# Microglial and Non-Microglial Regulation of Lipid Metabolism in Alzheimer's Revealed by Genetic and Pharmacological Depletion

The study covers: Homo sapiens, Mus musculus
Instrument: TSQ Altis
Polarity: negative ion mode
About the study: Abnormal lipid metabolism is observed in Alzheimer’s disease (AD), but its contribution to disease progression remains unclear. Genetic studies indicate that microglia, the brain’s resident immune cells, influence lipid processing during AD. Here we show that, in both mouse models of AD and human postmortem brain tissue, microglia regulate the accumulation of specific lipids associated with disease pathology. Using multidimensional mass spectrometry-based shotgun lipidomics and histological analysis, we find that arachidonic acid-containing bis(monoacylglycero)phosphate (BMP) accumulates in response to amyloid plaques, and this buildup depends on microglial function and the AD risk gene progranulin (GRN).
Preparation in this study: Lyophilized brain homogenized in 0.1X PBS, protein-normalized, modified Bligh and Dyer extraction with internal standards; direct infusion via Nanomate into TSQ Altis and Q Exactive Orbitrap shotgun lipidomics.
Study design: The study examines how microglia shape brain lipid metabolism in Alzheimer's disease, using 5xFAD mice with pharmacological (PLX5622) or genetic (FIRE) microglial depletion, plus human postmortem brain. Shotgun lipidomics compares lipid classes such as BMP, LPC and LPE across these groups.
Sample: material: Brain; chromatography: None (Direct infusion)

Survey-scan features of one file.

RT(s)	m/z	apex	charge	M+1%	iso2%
33	829.1	3.4e4	-	-	-
34	686.4	8.9e5	-	-	-
34	753.8	9.8e4	-	-	-
34	658.0	7.8e4	-	-	-
34	805.1	6.8e4	-	-	-
34	846.8	6.7e4	-	-	-
34	936.5	6.5e4	-	-	-
34	976.0	6.2e4	1	71	-
34	952.4	6.1e4	-	-	-
34	715.3	6.1e4	-	-	-
34	915.8	5.6e4	1	73	-
34	999.5	5.3e4	-	-	-
34	998.4	5.0e4	-	-	-
34	942.8	4.6e4	-	-	-
34	928.9	4.5e4	-	-	-
34	981.0	3.1e4	-	-	-
34	774.5	3.0e5	-	-	-
34	680.4	8.2e4	-	-	-
34	735.1	7.9e4	-	-	-
34	711.9	7.7e4	-	-	-
34	638.8	7.5e4	-	-	-
34	990.6	7.5e4	-	-	-
34	608.9	6.7e4	-	-	-
34	644.9	6.4e4	-	-	-
34	843.7	6.0e4	-	-	-
34	692.5	5.9e4	-	-	-
34	872.9	5.8e4	-	-	-
34	654.0	5.4e4	-	-	-
34	962.7	4.7e4	-	-	-
34	997.9	4.5e4	-	-	-
35	790.5	5.6e5	1	49	-
35	728.2	1.3e5	-	-	-
35	833.6	1.2e5	-	-	-
35	602.9	1.0e5	-	-	-
35	731.3	8.7e4	-	-	-
35	935.5	5.9e4	-	-	-
35	640.7	5.1e4	-	-	-
35	912.1	5.0e4	-	-	-
36	840.6	2.2e5	-	-	-
36	748.7	1.1e5	-	-	-
